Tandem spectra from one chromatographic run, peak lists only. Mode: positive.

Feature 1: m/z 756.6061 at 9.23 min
756.609 <100>; 681.629 <59>; 696.585 <27>; 717.700 <21>; 355.252 <11>; 746.703 <10>; 745.738 <9>; 640.631 <4>; 337.243 <4>; 680.618 <3>; 746.584 <3>; 686.639 <2>; 373.264 <2>

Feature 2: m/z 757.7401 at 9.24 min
696.587 <100>; 681.625 <90>; 355.253 <60>; 697.591 <31>; 717.699 <27>; 373.261 <13>; 745.741 <12>; 757.742 <9>; 337.246 <8>; 746.706 <8>; 356.256 <6>; 640.634 <6>; 746.660 <5>; 746.574 <5>; 416.310 <5>; 415.306 <4>; 605.550 <4>; 397.298 <4>

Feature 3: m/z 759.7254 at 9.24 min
756.611 <100>; 757.614 <87>; 696.591 <34>; 681.627 <29>; 697.593 <26>; 355.254 <20>; 759.730 <10>; 717.698 <9>; 640.626 <8>; 356.257 <8>; 373.263 <7>; 102.092 <5>; 757.759 <4>; 746.583 <3>; 337.245 <3>; 745.748 <3>; 758.224 <3>; 397.301 <2>

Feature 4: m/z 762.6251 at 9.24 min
680.623 <100>; 762.615 <92>; 756.608 <30>; 757.616 <23>; 696.584 <13>; 184.074 <12>; 681.628 <10>; 759.598 <9>; 702.609 <6>; 697.592 <6>; 355.254 <5>; 717.700 <3>; 640.633 <3>; 759.733 <2>

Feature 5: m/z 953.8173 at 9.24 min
680.623 <100>; 640.630 <94>; 762.614 <70>; 279.160 <47>; 675.665 <37>; 756.607 <15>; 757.611 <12>; 205.085 <10>; 953.817 <8>; 184.074 <7>; 360.353 <6>; 702.604 <5>; 149.023 <5>; 696.586 <5>; 681.629 <4>; 697.593 <3>; 759.585 <3>; 658.638 <3>

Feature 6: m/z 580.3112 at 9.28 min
301.142 <100>; 302.145 <99>; 563.577 <2>

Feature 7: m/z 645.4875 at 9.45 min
535.383 <100>; 197.080 <86>; 645.488 <74>; 149.023 <41>; 467.314 <32>; 399.247 <28>; 535.552 <16>; 535.447 <9>; 149.129 <8>; 299.163 <7>; 251.128 <6>; 189.162 <6>; 181.089 <6>; 435.297 <6>; 215.178 <6>; 399.315 <6>; 399.343 <6>; 285.263 <5>

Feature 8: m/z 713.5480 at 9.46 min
713.547 <100>; 197.081 <70>; 495.441 <70>; 439.380 <53>; 645.490 <42>; 467.412 <40>; 467.323 <33>; 535.386 <31>; 645.469 <30>; 645.605 <23>; 411.341 <20>; 496.444 <16>; 551.504 <16>; 399.252 <15>; 535.363 <14>; 440.383 <12>; 523.472 <10>; 579.524 <10>

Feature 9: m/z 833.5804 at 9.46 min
833.585 <100>; 713.554 <29>; 712.642 <17>; 713.659 <12>; 495.443 <11>; 439.376 <10>; 535.381 <9>; 197.080 <8>; 645.484 <8>; 467.411 <7>; 712.679 <5>; 713.689 <4>; 467.307 <4>; 440.377 <4>; 496.445 <3>; 411.349 <3>; 645.645 <3>; 712.534 <3>

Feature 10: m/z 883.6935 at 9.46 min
833.587 <100>; 713.553 <15>; 712.649 <12>; 88.113 <11>; 645.488 <8>; 535.377 <5>; 713.672 <4>; 467.408 <4>; 713.637 <4>; 495.432 <3>; 197.080 <3>; 411.345 <2>; 495.457 <2>

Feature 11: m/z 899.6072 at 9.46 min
833.580 <100>; 883.737 <44>; 817.614 <15>; 713.554 <14>; 713.652 <7>; 712.660 <7>; 883.787 <6>; 712.624 <6>; 796.632 <4>; 467.412 <4>; 439.380 <4>; 645.487 <3>; 551.505 <3>; 496.443 <3>; 579.540 <3>; 535.395 <3>; 883.595 <2>; 883.867 <2>

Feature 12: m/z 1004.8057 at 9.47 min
1004.807 <100>; 833.586 <36>; 883.726 <14>; 817.611 <12>; 184.073 <11>; 713.547 <5>; 899.755 <4>; 712.660 <4>; 883.661 <3>; 899.646 <2>; 713.651 <2>; 899.596 <2>; 535.369 <2>; 712.629 <1>; 411.358 <1>; 439.384 <1>; 467.420 <1>; 495.444 <1>

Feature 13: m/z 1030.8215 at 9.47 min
1030.822 <100>; 1004.807 <41>; 184.073 <11>; 833.590 <8>; 883.736 <5>; 817.610 <3>; 899.614 <1>; 713.551 <1>

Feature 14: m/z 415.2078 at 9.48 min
119.087 <100>; 415.213 <69>; 309.223 <23>; 309.245 <19>; 88.114 <14>; 309.163 <14>; 309.133 <9>; 135.081 <9>; 226.996 <9>; 309.210 <8>; 309.191 <6>; 175.131 <6>; 226.149 <4>; 142.091 <4>; 128.953 <4>; 142.060 <3>; 233.170 <3>; 183.085 <3>

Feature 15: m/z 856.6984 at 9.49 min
492.406 <100>; 415.278 <45>; 791.544 <25>; 761.509 <18>; 773.536 <16>; 363.176 <14>; 59.063 <11>; 415.225 <9>; 797.493 <8>; 475.291 <8>; 492.296 <7>; 415.205 <7>; 821.576 <6>; 779.532 <6>; 797.526 <6>; 673.510 <6>; 821.611 <5>; 475.306 <5>

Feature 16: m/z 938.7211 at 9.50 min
938.731 <100>; 882.745 <85>; 856.590 <82>; 856.673 <50>; 492.406 <36>; 856.714 <35>; 882.817 <26>; 882.537 <21>; 773.549 <19>; 856.503 <15>; 882.500 <13>; 809.562 <13>; 593.459 <11>; 882.625 <11>; 761.509 <9>; 779.512 <9>; 197.081 <8>; 697.525 <7>

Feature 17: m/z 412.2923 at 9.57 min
366.265 <100>; 301.142 <92>; 380.283 <53>; 412.292 <10>; 279.099 <8>; 149.029 <7>; 133.144 <7>; 59.052 <7>; 366.341 <6>; 366.240 <6>; 87.047 <6>; 149.021 <4>; 380.201 <4>; 251.046 <4>; 175.132 <3>; 195.128 <3>; 380.181 <2>; 380.316 <2>

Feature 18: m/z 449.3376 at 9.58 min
59.063 <100>; 449.335 <24>; 366.265 <16>; 301.144 <15>; 380.281 <9>; 395.262 <4>; 412.286 <3>

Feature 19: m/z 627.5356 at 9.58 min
478.389 <100>; 449.340 <29>; 627.541 <27>; 366.265 <20>; 301.141 <9>; 380.288 <8>; 354.346 <5>; 412.286 <4>; 368.366 <3>; 478.284 <2>; 380.354 <2>

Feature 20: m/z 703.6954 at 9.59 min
699.490 <100>; 601.517 <28>; 478.393 <23>; 579.534 <21>; 668.659 <19>; 699.638 <19>; 627.535 <9>; 664.629 <7>; 449.344 <6>; 184.073 <4>; 366.265 <3>; 388.391 <2>; 699.716 <2>

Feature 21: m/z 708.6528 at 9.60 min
699.495 <100>; 703.621 <54>; 708.657 <45>; 668.661 <39>; 601.516 <27>; 703.688 <26>; 478.392 <20>; 579.537 <17>; 627.528 <11>; 703.561 <10>; 699.609 <9>; 664.633 <7>; 691.677 <6>; 184.072 <6>; 388.382 <5>; 699.667 <4>; 360.350 <4>; 449.334 <3>

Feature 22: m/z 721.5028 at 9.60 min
721.495 <100>; 708.656 <30>; 699.494 <26>; 668.661 <13>; 703.632 <12>; 708.425 <6>; 601.517 <6>; 703.690 <6>; 478.394 <6>; 579.537 <5>; 703.582 <5>; 59.062 <4>; 664.634 <2>; 691.694 <2>; 708.521 <2>; 606.554 <2>; 580.547 <2>; 451.222 <2>

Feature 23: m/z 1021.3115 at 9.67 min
980.281 <100>; 1021.297 <61>; 836.547 <39>; 651.537 <24>; 603.531 <21>; 980.607 <11>; 429.089 <10>; 503.107 <9>; 299.063 <6>; 355.069 <6>; 59.063 <4>; 359.028 <3>; 239.093 <3>; 980.774 <2>

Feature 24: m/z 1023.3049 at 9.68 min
1021.725 <100>; 1021.309 <46>; 980.285 <43>; 1023.302 <37>; 836.538 <12>; 651.534 <9>; 603.539 <7>; 429.090 <3>; 836.612 <3>; 59.062 <3>; 980.600 <2>

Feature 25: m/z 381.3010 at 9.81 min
102.128 <100>; 103.131 <46>; 60.083 <5>; 149.025 <2>

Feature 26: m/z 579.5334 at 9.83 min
301.142 <100>; 149.024 <30>; 579.534 <16>; 391.286 <11>; 279.159 <3>; 167.034 <2>

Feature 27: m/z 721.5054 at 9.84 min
579.536 <100>; 694.542 <17>; 301.142 <12>; 579.298 <3>

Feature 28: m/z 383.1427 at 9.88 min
301.141 <100>; 130.159 <15>; 383.143 <6>

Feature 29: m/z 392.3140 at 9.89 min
149.023 <100>; 150.026 <50>; 167.034 <15>; 383.331 <10>; 301.143 <9>; 168.037 <8>; 280.163 <7>; 279.160 <4>; 71.087 <3>; 57.072 <2>

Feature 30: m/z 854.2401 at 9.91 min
683.603 <100>; 700.627 <43>; 413.310 <33>; 854.241 <29>; 143.016 <12>; 549.778 <10>; 700.495 <7>; 613.893 <6>; 431.323 <3>; 602.521 <2>

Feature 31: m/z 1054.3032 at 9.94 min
968.774 <100>; 623.505 <64>; 1054.297 <31>; 695.505 <11>; 951.745 <6>; 355.072 <4>; 313.275 <2>

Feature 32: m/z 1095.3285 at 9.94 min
1054.303 <100>; 968.771 <98>; 1095.328 <44>; 623.506 <39>; 355.071 <10>; 429.088 <7>; 951.751 <6>; 503.106 <5>; 695.511 <5>; 1054.818 <4>; 299.064 <4>; 239.096 <3>; 59.063 <3>; 1054.639 <2>

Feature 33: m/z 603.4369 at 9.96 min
413.266 <100>; 454.308 <21>; 603.438 <20>; 454.259 <8>; 197.080 <7>; 454.354 <7>; 261.125 <7>; 301.141 <3>; 411.949 <2>

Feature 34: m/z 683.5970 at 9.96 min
413.268 <100>; 683.594 <42>; 603.445 <38>; 603.540 <24>; 143.017 <23>; 454.302 <20>; 603.618 <14>; 197.082 <9>; 301.136 <8>; 603.409 <8>; 603.589 <7>; 579.524 <7>; 454.239 <5>; 261.134 <4>; 454.349 <4>; 585.564 <4>; 413.316 <4>; 440.349 <4>

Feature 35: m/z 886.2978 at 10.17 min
886.297 <100>; 581.836 <44>; 872.773 <31>; 613.893 <23>; 575.504 <14>; 599.504 <8>; 601.518 <6>; 573.489 <6>; 855.742 <4>; 582.840 <4>; 580.830 <4>; 614.897 <2>; 612.886 <2>

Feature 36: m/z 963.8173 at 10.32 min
943.720 <100>; 963.817 <87>; 822.757 <47>; 549.488 <22>; 551.503 <14>; 943.894 <8>; 944.358 <5>; 905.752 <4>; 577.520 <4>; 943.948 <3>; 523.469 <3>; 903.739 <3>; 903.692 <2>; 59.063 <2>; 943.548 <2>; 685.438 <2>

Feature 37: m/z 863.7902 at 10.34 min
848.776 <100>; 575.504 <81>; 551.505 <32>; 577.517 <28>; 549.488 <28>; 863.784 <18>; 603.538 <3>; 831.749 <2>

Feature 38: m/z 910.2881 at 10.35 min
898.788 <100>; 910.300 <47>; 577.519 <26>; 625.517 <14>; 881.764 <9>; 606.848 <7>; 599.504 <6>; 607.854 <6>; 551.505 <6>; 608.863 <5>; 605.841 <5>; 609.866 <5>; 610.870 <4>; 565.518 <3>; 611.881 <3>; 313.272 <2>; 579.538 <2>

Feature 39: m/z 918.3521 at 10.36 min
613.890 <100>; 918.351 <90>; 614.898 <39>; 612.884 <39>; 615.894 <10>; 615.522 <8>; 915.424 <6>; 611.932 <6>; 615.701 <4>; 615.329 <3>

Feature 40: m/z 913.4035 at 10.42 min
609.868 <100>; 608.862 <90>; 610.875 <87>; 900.805 <74>; 611.881 <60>; 612.887 <36>; 601.524 <34>; 603.538 <18>; 613.893 <17>; 607.854 <9>; 883.776 <7>; 627.538 <5>; 577.522 <5>; 910.405 <4>; 599.512 <3>; 614.898 <2>

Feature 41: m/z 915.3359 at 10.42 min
915.334 <100>; 611.879 <66>; 610.873 <63>; 612.885 <47>; 613.892 <21>; 609.869 <16>; 913.328 <14>; 608.863 <7>; 614.896 <3>; 912.414 <2>

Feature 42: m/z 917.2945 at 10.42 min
612.885 <100>; 613.891 <69>; 611.880 <30>; 614.897 <14>; 610.875 <8>; 915.339 <5>; 914.421 <4>

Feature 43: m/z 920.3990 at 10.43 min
615.900 <100>; 614.897 <93>; 613.894 <79>; 612.887 <55>; 917.349 <16>; 611.882 <8>; 616.904 <6>

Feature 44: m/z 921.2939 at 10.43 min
921.300 <100>; 615.900 <22>; 614.898 <16>; 616.902 <9>; 613.895 <6>; 918.354 <1>; 632.854 <1>; 612.888 <1>; 633.862 <1>; 611.881 <1>

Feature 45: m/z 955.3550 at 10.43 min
921.301 <100>; 937.273 <38>; 955.360 <29>; 615.901 <5>; 616.903 <4>; 59.063 <3>; 614.898 <3>

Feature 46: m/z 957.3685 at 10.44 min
957.371 <100>; 921.301 <70>; 955.772 <37>; 955.356 <36>; 937.266 <29>; 59.063 <8>; 615.898 <3>; 616.903 <2>; 614.891 <2>

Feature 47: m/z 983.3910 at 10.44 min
957.369 <100>; 921.302 <48>; 955.779 <19>; 955.360 <18>; 937.271 <17>; 957.788 <9>; 983.403 <5>

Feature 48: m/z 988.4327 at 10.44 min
957.371 <100>; 988.427 <64>; 921.296 <49>; 955.361 <21>; 955.773 <19>; 983.275 <15>; 937.270 <15>; 88.113 <9>; 957.796 <8>; 983.808 <8>; 983.404 <7>; 930.757 <3>; 983.887 <2>; 923.320 <2>; 925.318 <2>; 615.904 <2>

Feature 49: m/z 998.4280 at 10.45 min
957.367 <100>; 988.423 <91>; 921.299 <37>; 955.363 <21>; 955.784 <19>; 983.274 <15>; 937.276 <14>; 988.724 <8>; 930.765 <7>; 983.395 <7>; 923.299 <4>; 957.783 <4>; 998.441 <3>; 988.769 <3>; 957.823 <3>; 612.888 <3>; 983.764 <2>; 983.800 <2>

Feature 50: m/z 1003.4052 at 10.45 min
988.430 <100>; 957.373 <96>; 921.297 <69>; 998.290 <48>; 955.771 <18>; 955.375 <13>; 998.417 <12>; 983.276 <11>; 957.785 <9>; 937.271 <8>; 998.815 <8>; 930.785 <6>; 988.773 <6>; 955.330 <6>; 930.746 <6>; 983.802 <5>; 998.760 <5>; 983.242 <5>

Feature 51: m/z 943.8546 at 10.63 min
900.799 <100>; 695.573 <27>; 579.532 <15>; 580.537 <13>; 59.063 <4>; 599.502 <4>; 627.532 <4>; 639.913 <3>; 883.780 <3>

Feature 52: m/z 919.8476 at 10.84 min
909.855 <100>; 907.850 <11>; 919.844 <10>; 579.536 <5>

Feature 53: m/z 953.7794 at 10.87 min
871.776 <100>; 953.781 <75>; 936.897 <67>; 936.806 <5>

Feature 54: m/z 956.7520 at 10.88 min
871.775 <100>; 956.753 <56>; 953.776 <30>; 936.898 <6>; 655.568 <3>; 874.779 <3>; 912.765 <3>; 939.833 <2>

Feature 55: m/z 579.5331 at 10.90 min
301.142 <100>; 579.536 <81>

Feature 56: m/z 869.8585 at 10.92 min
581.543 <100>; 582.545 <83>; 580.540 <54>; 579.535 <37>; 301.141 <30>; 579.294 <6>

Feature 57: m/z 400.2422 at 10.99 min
88.113 <100>; 228.954 <26>; 300.174 <14>; 359.100 <13>; 311.302 <7>; 383.263 <7>; 128.955 <6>; 102.129 <6>; 382.328 <5>; 132.139 <5>; 74.099 <5>; 120.991 <4>; 149.021 <4>; 59.063 <4>

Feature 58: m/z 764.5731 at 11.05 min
750.560 <100>; 764.577 <70>; 579.538 <13>; 623.506 <13>; 747.777 <4>; 184.074 <2>; 102.128 <2>

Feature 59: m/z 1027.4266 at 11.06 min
1027.435 <100>; 634.936 <83>; 764.576 <30>; 750.561 <15>; 760.024 <12>; 633.930 <10>; 635.943 <10>; 579.536 <7>; 623.508 <6>; 902.351 <2>; 764.792 <2>

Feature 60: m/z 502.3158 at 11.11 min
502.319 <100>; 88.113 <52>; 485.368 <10>; 485.335 <9>; 485.385 <8>; 165.090 <5>; 133.087 <5>; 190.201 <5>; 291.240 <5>; 132.140 <4>; 359.199 <4>; 102.132 <3>; 247.215 <3>; 359.219 <2>; 121.068 <2>; 121.060 <2>; 89.059 <1>

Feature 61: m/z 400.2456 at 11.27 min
384.336 <100>; 302.145 <59>; 367.272 <33>; 88.113 <19>; 301.145 <7>; 384.248 <5>; 384.149 <4>; 175.128 <3>; 311.294 <2>; 233.174 <2>; 382.324 <2>

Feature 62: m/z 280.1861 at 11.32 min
150.026 <100>; 149.023 <100>; 206.089 <17>; 205.086 <6>; 121.029 <5>; 122.032 <4>

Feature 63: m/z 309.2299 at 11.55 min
309.232 <100>; 226.997 <89>; 127.085 <23>; 226.152 <22>; 267.134 <21>; 59.052 <20>; 291.962 <20>; 291.208 <20>; 128.955 <18>; 183.028 <14>; 277.220 <13>; 223.882 <12>; 175.128 <8>; 208.145 <8>; 62.986 <7>; 172.114 <7>; 264.155 <6>; 251.171 <6>

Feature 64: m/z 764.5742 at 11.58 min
764.568 <100>; 413.266 <84>; 429.372 <65>; 429.240 <30>; 579.533 <28>; 623.506 <21>; 165.091 <8>; 184.072 <5>; 429.316 <5>; 102.128 <4>; 371.164 <4>; 429.282 <3>; 301.141 <3>; 185.078 <2>; 191.105 <2>

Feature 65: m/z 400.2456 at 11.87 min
400.248 <100>; 88.113 <57>; 228.955 <14>; 318.117 <12>; 311.296 <11>; 382.322 <10>; 301.146 <7>; 383.349 <7>; 339.943 <6>; 287.974 <4>; 128.953 <4>; 359.089 <4>; 149.025 <4>; 339.967 <3>; 383.281 <3>; 383.305 <3>; 359.142 <3>; 300.165 <3>

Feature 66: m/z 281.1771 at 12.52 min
151.028 <100>; 150.026 <84>; 149.023 <63>; 207.092 <17>; 206.088 <8>; 205.086 <4>; 122.032 <3>; 121.028 <3>; 123.033 <3>

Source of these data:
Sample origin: Mus musculus
Genotype: Abca1/Abcg1 double knockout, cone specific
Material: retinal tissue
Time: 1 year old
Project: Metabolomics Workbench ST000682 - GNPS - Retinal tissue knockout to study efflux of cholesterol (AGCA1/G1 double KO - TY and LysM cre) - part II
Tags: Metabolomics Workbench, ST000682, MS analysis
